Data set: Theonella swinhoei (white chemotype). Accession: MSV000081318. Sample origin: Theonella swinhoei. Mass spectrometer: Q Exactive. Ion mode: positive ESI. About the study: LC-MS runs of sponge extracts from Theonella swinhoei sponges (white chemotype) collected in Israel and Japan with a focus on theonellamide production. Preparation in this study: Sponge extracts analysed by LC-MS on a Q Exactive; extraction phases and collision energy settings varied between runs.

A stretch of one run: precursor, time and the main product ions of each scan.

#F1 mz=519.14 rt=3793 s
117.091; 3
130.159; 100
131.162; 6
133.086; 14
167.055; 5
299.061; 20
300.062; 5
344.976; 5

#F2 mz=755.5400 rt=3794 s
157.122; 37
175.133; 100
233.174; 52
313.198; 28
313.273; 32
331.208; 25
359.027; 16
389.251; 82
447.292; 98
448.296; 20
487.323; 15
503.315; 19
505.334; 88
506.336; 27
551.504; 16
552.506; 29
561.358; 15
563.376; 90
564.381; 32
591.498; 44
603.405; 16
621.419; 79
622.420; 29
679.460; 86
680.463; 27
737.501; 75
738.501; 38
753.515; 27

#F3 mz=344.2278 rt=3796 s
57.071; 4
71.086; 3
87.045; 4
89.060; 100
90.064; 4
98.985; 47
116.144; 4
130.159; 4
133.086; 38
174.992; 6
177.112; 4

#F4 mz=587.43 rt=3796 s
123.117; 8
137.132; 4
175.133; 3
239.237; 13
257.247; 6
313.273; 100
314.277; 23
315.279; 3
551.503; 47
552.507; 20
553.510; 5

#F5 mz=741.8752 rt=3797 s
157.122; 16
167.055; 9
173.079; 13
175.133; 43
225.043; 12
233.175; 23
239.094; 8
285.009; 17
299.061; 48
300.062; 13
313.273; 10
344.976; 10
355.069; 10
359.029; 19
360.028; 9
389.251; 13
447.293; 21
505.333; 20
563.377; 18
591.496; 100
592.499; 49
593.502; 9
621.419; 23
631.337; 15
679.460; 22
680.463; 9
737.503; 24
738.508; 10

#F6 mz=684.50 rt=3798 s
149.045; 14
157.122; 44
175.133; 100
223.063; 12
225.043; 23
227.201; 12
233.174; 43
285.009; 47
286.009; 13
299.061; 19
313.198; 13
313.273; 17
331.210; 13
355.069; 36
359.028; 58
360.028; 18
380.245; 13
389.251; 29
409.266; 18
447.292; 48
505.333; 39
506.337; 14
563.376; 42
564.382; 13
621.416; 43
622.420; 15
679.461; 44
680.459; 16

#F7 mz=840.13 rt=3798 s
175.133; 100
184.073; 13
191.143; 12
227.201; 12
233.175; 37
270.315; 31
291.215; 8
313.274; 28
331.209; 11
371.240; 13
389.250; 38
447.293; 49
456.140; 9
505.333; 53
551.503; 39
563.376; 56
591.499; 10
603.401; 9
621.419; 64
679.461; 60
680.464; 10
737.501; 65
738.504; 25
786.540; 10
795.546; 83
796.541; 11
815.568; 8
838.567; 9

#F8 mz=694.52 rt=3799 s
157.122; 43
159.138; 9
175.133; 100
176.136; 11
225.043; 9
233.175; 47
278.284; 25
279.268; 8
291.215; 9
296.295; 45
299.061; 8
311.294; 20
313.200; 9
314.306; 15
331.209; 11
389.251; 27
447.292; 37
496.330; 9
505.334; 34
525.352; 8
545.367; 7
554.370; 9
563.378; 31
591.494; 8
621.419; 33
660.629; 11
678.636; 9
679.460; 30

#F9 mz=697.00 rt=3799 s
157.122; 41
175.133; 96
176.136; 14
233.174; 48
278.284; 25
291.216; 13
296.294; 47
311.294; 19
313.199; 30
314.305; 17
331.210; 30
371.238; 16
389.251; 77
429.281; 16
447.293; 100
448.295; 20
503.319; 13
505.334; 85
506.338; 22
561.364; 14
563.376; 78
564.379; 22
619.404; 15
621.417; 77
622.421; 28
679.460; 72
680.465; 22
694.564; 13

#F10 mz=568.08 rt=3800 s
123.117; 10
137.133; 5
239.237; 12
257.247; 9
313.273; 100
314.277; 13
551.503; 22
552.507; 5

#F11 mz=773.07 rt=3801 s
175.133; 57
176.136; 5
184.073; 100
225.042; 8
233.175; 26
283.263; 9
285.009; 5
299.062; 7
311.293; 12
313.202; 8
313.273; 13
331.211; 6
359.028; 6
389.251; 13
447.293; 15
448.296; 5
505.333; 19
506.337; 6
535.244; 6
551.508; 7
563.376; 16
564.378; 5
621.420; 18
679.458; 20
680.464; 6
737.503; 22
738.502; 6
771.482; 9

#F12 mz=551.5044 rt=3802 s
55.055; 11
57.034; 10
57.071; 100
58.074; 4
59.050; 61
67.055; 25
69.071; 26
71.086; 96
72.090; 5
81.071; 46
82.074; 3
83.086; 36
85.102; 60
86.105; 4
87.045; 9
89.060; 5
95.086; 73
96.090; 8
97.102; 20
99.081; 5
99.117; 5
107.050; 7
109.102; 37
111.117; 5
115.076; 5
117.091; 10
123.117; 13
137.132; 3
